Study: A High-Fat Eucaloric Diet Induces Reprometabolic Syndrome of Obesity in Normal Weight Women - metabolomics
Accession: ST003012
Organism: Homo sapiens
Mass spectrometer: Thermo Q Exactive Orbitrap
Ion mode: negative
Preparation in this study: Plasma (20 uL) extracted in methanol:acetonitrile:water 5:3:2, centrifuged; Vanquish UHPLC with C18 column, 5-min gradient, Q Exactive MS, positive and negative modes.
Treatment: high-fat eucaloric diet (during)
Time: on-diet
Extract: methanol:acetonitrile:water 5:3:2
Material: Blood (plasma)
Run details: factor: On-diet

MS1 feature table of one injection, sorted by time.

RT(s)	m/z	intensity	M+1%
187	121.998	6.0e4	-
188	117.931	1.0e5	-
188	491.375	8.1e4	-
188	100.925	5.7e4	-
188	320.138	5.3e4	-
188	148.087	5.3e4	-
188	169.061	4.2e4	-
188	83.000	7.6e4	-
188	192.088	6.6e4	-
188	207.105	4.2e4	-
189	389.330	1.2e5	-
189	145.038	1.0e5	-
189	128.009	7.4e4	-
189	425.364	2.8e5	37
189	389.283	1.3e5	-
189	277.185	1.1e5	-
189	761.561	8.7e4	-
189	898.492	6.2e4	-
190	119.035	3.2e5	-
190	215.105	2.2e5	-
190	125.054	1.2e5	-
190	137.939	1.1e5	-
190	262.085	8.6e4	-
190	294.111	8.0e4	-
190	190.109	6.8e4	-
190	309.122	6.6e4	-
190	552.365	6.2e4	-
190	161.913	5.5e4	-
190	158.071	2.9e5	-
190	179.057	1.7e5	-
190	116.934	1.1e5	-
190	332.138	8.6e4	-
190	253.104	7.0e4	-
190	176.065	5.9e4	-
190	116.913	5.5e4	-
190	116.936	5.8e4	-
191	599.545	3.2e5	36
191	244.084	9.9e4	-
191	313.165	6.2e4	-
191	106.036	4.1e5	-
191	315.254	1.2e5	-
191	76.987	1.0e5	-
191	106.046	1.0e5	-
191	133.014	9.9e4	-
191	96.019	8.9e4	-
191	213.078	8.5e4	-
191	280.096	7.6e4	-
191	163.098	5.3e4	-
191	84.008	3.2e5	-
191	417.323	1.6e5	-
191	403.307	7.5e4	-
191	93.019	6.1e4	-
191	786.673	5.9e4	-
192	119.035	4.2e5	-
192	167.020	1.7e5	-
192	106.003	1.3e5	-
192	83.026	1.1e5	-
192	159.999	9.3e4	-
192	106.010	8.9e4	-
192	206.076	8.3e4	-
192	145.015	8.2e4	-
192	147.055	7.9e4	-
192	175.025	7.7e4	-
192	258.100	7.5e4	-
192	151.070	6.9e4	-
192	213.097	6.4e4	-
192	116.936	6.3e4	-
192	217.084	1.3e5	-
192	307.143	1.1e5	-
192	319.143	9.9e4	-
192	277.096	8.8e4	-
192	292.132	8.7e4	-
192	246.100	8.6e4	-
192	201.906	8.4e4	-
192	201.097	8.2e4	-
192	303.112	7.5e4	-
192	127.014	7.2e4	-
192	418.344	6.9e4	-
192	149.082	2.1e5	-
192	270.111	1.4e5	-
192	240.089	1.0e5	-
192	185.070	8.8e4	-
192	137.054	8.1e4	-
192	317.127	7.9e4	-
192	114.008	7.9e4	-
192	245.116	7.5e4	-
192	207.088	6.0e4	-
193	295.264	4.4e5	26
193	755.579	8.0e4	-
193	106.036	3.3e5	-
193	262.085	6.1e4	-
194	112.014	6.9e4	-
194	147.075	6.8e4	-
194	389.336	1.1e5	-
194	159.942	6.8e4	-
194	614.563	6.5e4	-
194	119.932	5.5e4	-
194	803.565	9.4e4	-
194	425.364	7.3e4	-
195	309.174	8.1e4	-
195	521.390	7.7e4	-
195	66.016	5.4e4	-
196	198.042	5.7e4	-
196	149.035	5.5e4	-
196	183.067	4.2e5	-
196	156.056	3.8e5	-
196	216.089	3.4e5	-
196	133.040	2.9e5	-
196	224.094	2.6e5	-
196	201.078	2.5e5	-
196	115.029	2.5e5	-
196	189.089	2.3e5	-
196	135.055	2.2e5	-
196	214.109	2.2e5	-
196	176.093	2.0e5	-
196	197.083	2.0e5	-
196	291.112	1.9e5	-
196	250.085	1.8e5	-
196	203.093	1.8e5	-
196	199.098	1.1e5	-
196	290.116	1.0e5	-
196	140.939	9.2e4	-
196	117.027	9.2e4	-
196	296.127	9.1e4	-
196	162.086	9.1e4	-
196	263.105	9.0e4	-
196	236.094	8.9e4	-
196	239.069	8.9e4	-
196	167.035	8.1e4	-
196	160.937	8.1e4	-
196	116.936	7.8e4	-
196	137.082	7.6e4	-
196	284.127	7.5e4	-
196	116.914	7.5e4	-
196	151.070	7.4e4	-
196	215.094	7.3e4	-
196	317.127	7.0e4	-
196	204.052	6.7e4	-
196	294.111	6.6e4	-
196	309.122	6.1e4	-
196	93.019	6.0e4	-
196	111.038	6.0e4	-
197	168.077	5.7e4	-
197	144.030	5.3e4	-
198	101.023	5.5e4	-
198	474.388	5.4e4	-
198	583.257	3.9e5	38
198	295.265	1.8e5	-
198	535.352	5.3e4	-
198	119.035	3.4e5	-
198	755.580	6.2e4	-
199	116.924	2.9e5	-
199	106.029	7.4e4	-
199	828.571	4.4e4	-
199	212.077	8.2e4	-
199	211.081	7.8e4	-
199	216.052	7.7e4	-
199	190.109	7.6e4	-
199	317.127	7.5e4	-
199	259.095	6.7e4	-
199	139.014	6.1e4	-
199	238.110	5.9e4	-
200	495.406	9.5e4	-
200	861.550	7.7e4	-
200	106.047	6.5e4	-
200	253.104	1.0e5	-
200	217.073	1.0e5	-
200	213.078	8.6e4	-
200	215.093	6.7e4	-
200	294.111	6.0e4	-
200	379.253	4.7e4	-
200	238.093	7.1e4	-
201	94.028	8.7e4	-
201	298.157	5.4e4	-
201	108.027	5.3e4	-
201	168.077	4.3e4	-
201	203.105	8.3e4	-
201	201.906	6.0e4	-
202	66.016	6.2e4	-
202	85.003	2.1e5	-
202	106.010	1.0e5	-
202	128.009	6.3e4	-
202	178.081	5.4e4	-
202	73.028	4.5e4	-
203	119.043	1.9e5	-
203	226.073	1.5e5	-
203	151.025	1.1e5	-
203	92.032	1.1e5	-
203	129.045	1.0e5	-
203	280.095	8.6e4	-
203	109.998	7.5e4	-
203	92.013	7.0e4	-
203	258.100	6.8e4	-
203	168.031	6.8e4	-
203	245.116	6.5e4	-
203	107.011	6.5e4	-
203	139.014	6.1e4	-
203	593.479	2.1e5	51
203	144.030	8.0e4	-
203	96.019	7.4e4	-
203	150.049	5.7e4	-
203	700.529	4.8e4	-
204	153.030	6.1e4	-
204	121.059	2.1e5	-
204	495.406	1.8e5	33
204	159.999	7.2e4	-
204	141.066	5.4e4	-
205	131.009	1.7e5	-
205	106.051	7.4e4	-
205	117.931	7.1e4	-
205	106.047	6.7e4	-
206	366.270	7.4e4	-
206	176.046	1.3e5	-
206	110.023	1.2e5	-
206	277.096	1.1e5	-
206	168.031	9.5e4	-
206	318.122	8.3e4	-
206	417.324	7.7e4	-
206	215.094	7.4e4	-
206	238.093	6.1e4	-
206	309.122	5.8e4	-
207	135.038	1.1e5	-
207	402.313	9.6e4	-
207	137.054	9.0e4	-
207	348.302	8.3e4	-
207	185.027	6.6e4	-
207	351.252	3.1e5	-
207	70.816	1.6e5	-
207	589.518	1.5e5	-
207	381.313	1.2e5	-
207	835.635	1.1e5	-
207	139.061	8.7e4	-
207	395.328	7.0e4	-
207	180.041	6.3e4	-
207	213.097	6.0e4	-
207	116.923	4.1e5	-
207	116.924	3.8e5	-
207	757.657	3.0e5	56
207	228.100	2.7e5	-
207	445.372	2.2e5	-
207	343.286	1.6e5	-
207	319.241	1.4e5	-
207	317.127	1.0e5	-
207	240.089	9.8e4	-
207	509.362	9.1e4	-
207	206.068	8.9e4	-
207	420.324	8.7e4	-
207	306.122	7.1e4	-
207	68.174	6.9e4	-
207	220.084	6.9e4	-
207	365.219	5.6e4	-
207	166.025	5.4e4	-
208	91.012	8.0e4	-
208	293.180	7.6e4	-
209	191.057	4.0e5	-
209	117.931	1.0e5	-
209	216.052	9.9e4	-
209	83.000	8.4e4	-
209	94.979	7.4e4	-
209	106.047	7.1e4	-
209	253.217	7.0e4	-
210	239.105	4.4e5	-
210	187.062	4.0e5	-
210	181.051	1.9e5	-
210	242.116	1.4e5	-
210	319.143	1.3e5	-
210	224.069	1.2e5	-
210	236.094	9.9e4	-
210	294.111	9.6e4	-
210	248.080	9.4e4	-
210	151.070	8.4e4	-
210	309.122	8.2e4	-
210	213.097	7.1e4	-
210	137.082	7.0e4	-
210	176.065	6.9e4	-
210	173.065	2.0e5	-
210	253.096	1.3e5	-
210	701.540	7.4e4	-
210	112.014	5.9e4	-
210	201.053	5.9e4	-
210	258.100	5.5e4	-
210	227.202	5.5e4	-
211	174.030	6.6e4	-
211	197.083	1.6e5	-
211	332.138	1.0e5	-
211	154.040	9.8e4	-
211	238.110	5.6e4	-
211	139.069	5.5e4	-
211	150.030	3.8e5	-
211	160.051	3.2e5	-
211	173.057	2.5e5	-
211	151.061	2.0e5	-
211	215.068	1.8e5	-
211	212.069	1.4e5	-
211	108.046	1.4e5	-
211	199.062	1.3e5	-
211	123.038	1.2e5	-
211	303.112	1.1e5	-
211	262.085	1.0e5	-
211	179.093	9.7e4	-
211	263.105	9.3e4	-
211	162.086	8.1e4	-
211	280.096	7.4e4	-
211	215.093	7.0e4	-
211	259.095	5.3e4	-
212	111.019	4.4e5	-
212	119.024	3.2e5	-
212	152.046	2.1e5	-
212	119.048	1.7e5	-
212	123.066	1.6e5	-
212	112.998	1.3e5	-
212	84.021	1.2e5	-
212	124.998	9.9e4	-
212	203.068	9.7e4	-
212	140.009	8.6e4	-
212	105.019	5.8e4	-
212	160.025	7.5e4	-
212	142.015	7.5e4	-
212	92.013	6.3e4	-
212	162.054	5.8e4	-
212	197.066	5.5e4	-
212	152.082	8.3e4	-
212	82.016	8.2e4	-
212	183.042	6.7e4	-
212	175.081	5.3e4	-
212	154.025	5.3e4	-
213	148.025	8.5e4	-
213	161.010	7.8e4	-
213	99.990	6.8e4	-
213	100.022	6.8e4	-
213	201.053	6.5e4	-
213	159.999	1.0e5	-
213	140.985	6.3e4	-
213	157.122	6.2e4	-
214	190.036	9.1e4	-
214	106.048	7.7e4	-
214	163.098	6.4e4	-
214	701.540	6.0e4	-
214	227.069	1.4e5	-
214	285.083	8.7e4	-
214	201.097	8.3e4	-
214	598.371	7.5e4	-
214	657.335	6.8e4	-
214	111.038	6.2e4	-
214	551.363	6.0e4	-
214	377.300	5.8e4	-
214	778.566	5.4e4	-
214	852.576	4.7e4	-
214	103.016	8.2e4	-
214	277.184	5.6e4	-
214	113.071	5.1e4	-
215	100.925	5.2e4	-
215	137.071	8.6e4	-
215	265.121	8.6e4	-
215	129.031	6.0e4	-
215	132.038	3.8e5	-
215	279.112	2.9e5	-
215	267.112	1.5e5	-
215	262.085	1.1e5	-
215	318.122	1.0e5	-
215	221.058	9.5e4	-
215	127.014	9.3e4	-
215	320.138	8.3e4	-
215	107.031	7.6e4	-
215	133.943	7.3e4	-
215	285.111	6.6e4	-
215	213.097	6.4e4	-
215	89.023	6.1e4	-
215	135.062	4.9e4	-
216	162.054	5.0e4	-
217	226.084	3.5e5	-
217	136.014	2.0e5	-
217	199.081	1.5e5	-
217	189.041	1.5e5	-
217	212.057	1.4e5	-
217	239.069	1.2e5	-
217	229.121	1.0e5	-
217	267.100	9.8e4	-
217	204.052	9.8e4	-
217	160.087	7.2e4	-
217	173.046	4.5e5	-
217	159.030	4.4e5	-
217	118.003	4.0e5	-
217	132.019	3.9e5	-
217	123.030	3.1e5	-
217	174.041	2.8e5	-
217	133.014	2.5e5	-
217	145.014	2.4e5	-
217	144.019	2.2e5	-
217	121.027	2.1e5	-
217	135.019	1.7e5	-
217	171.030	1.7e5	-
217	222.078	1.5e5	-
217	133.998	1.5e5	-
217	235.074	1.3e5	-
217	168.031	1.2e5	-
217	130.027	1.2e5	-
217	172.026	1.1e5	-
217	256.095	1.1e5	-
217	128.024	1.1e5	-
